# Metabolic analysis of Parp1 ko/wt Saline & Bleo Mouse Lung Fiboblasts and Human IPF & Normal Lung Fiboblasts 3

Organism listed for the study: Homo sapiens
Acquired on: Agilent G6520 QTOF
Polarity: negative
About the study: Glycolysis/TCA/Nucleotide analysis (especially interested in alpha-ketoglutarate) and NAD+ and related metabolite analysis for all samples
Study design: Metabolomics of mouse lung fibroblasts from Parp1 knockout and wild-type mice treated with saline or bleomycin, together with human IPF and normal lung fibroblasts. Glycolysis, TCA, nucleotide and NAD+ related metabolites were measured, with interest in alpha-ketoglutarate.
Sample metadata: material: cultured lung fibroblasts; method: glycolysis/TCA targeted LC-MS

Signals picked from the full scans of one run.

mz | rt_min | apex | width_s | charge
602.507 | 2.43 | 5.4e3 | 12 | -
601.490 | 2.43 | 5.3e3 | 19 | -
421.142 | 2.43 | 4.4e3 | 14 | -
668.579 | 2.43 | 4.1e3 | 27 | 1
572.480 | 2.45 | 6.2e4 | 13 | 1
600.510 | 2.45 | 1.1e4 | 15 | -
570.465 | 2.45 | 6.2e3 | 14 | 1
365.244 | 2.45 | 4.1e3 | 12 | 1
391.259 | 2.48 | 6.0e3 | 12 | -
415.250 | 2.48 | 3.6e3 | 9 | -
479.219 | 2.50 | 1.0e5 | 14 | 1
827.985 | 2.50 | 5.5e3 | 28 | -
955.972 | 2.53 | 4.8e5 | 24 | 1
119.035 | 2.53 | 2.8e5 | 20 | 1
727.992 | 2.53 | 1.9e4 | 19 | 1
982.992 | 2.53 | 1.8e4 | 30 | 1
966.996 | 2.53 | 1.6e4 | 31 | 1
855.976 | 2.53 | 1.4e4 | 22 | 1
896.016 | 2.53 | 6.2e3 | 28 | 1
581.957 | 2.53 | 5.0e3 | 18 | -
715.972 | 2.53 | 3.5e3 | 15 | 1
1033.987 | 2.53 | 3.5e3 | 43 | -
248.972 | 2.55 | 3.6e3 | 13 | -
940.000 | 2.60 | 2.0e4 | 18 | 1
530.301 | 2.60 | 1.6e4 | 6 | 1
558.330 | 2.60 | 6.6e3 | 6 | 1
844.561 | 2.60 | 6.6e3 | 4 | -
841.540 | 2.60 | 5.3e3 | 4 | -
332.058 | 2.60 | 4.0e3 | 6 | -
996.011 | 2.62 | 2.2e5 | 29 | 1
153.055 | 2.63 | 2.3e4 | 18 | 1
409.311 | 2.63 | 1.4e4 | 7 | 1
596.525 | 2.63 | 5.0e3 | 10 | 1
410.312 | 2.63 | 4.5e3 | 8 | -
554.345 | 2.65 | 4.2e4 | 6 | 1
229.086 | 2.65 | 4.0e4 | 7 | 1
259.097 | 2.65 | 3.5e4 | 11 | 1
582.376 | 2.65 | 1.6e4 | 7 | 1
800.557 | 2.65 | 1.3e4 | 10 | 1
816.566 | 2.65 | 1.1e4 | 7 | 1
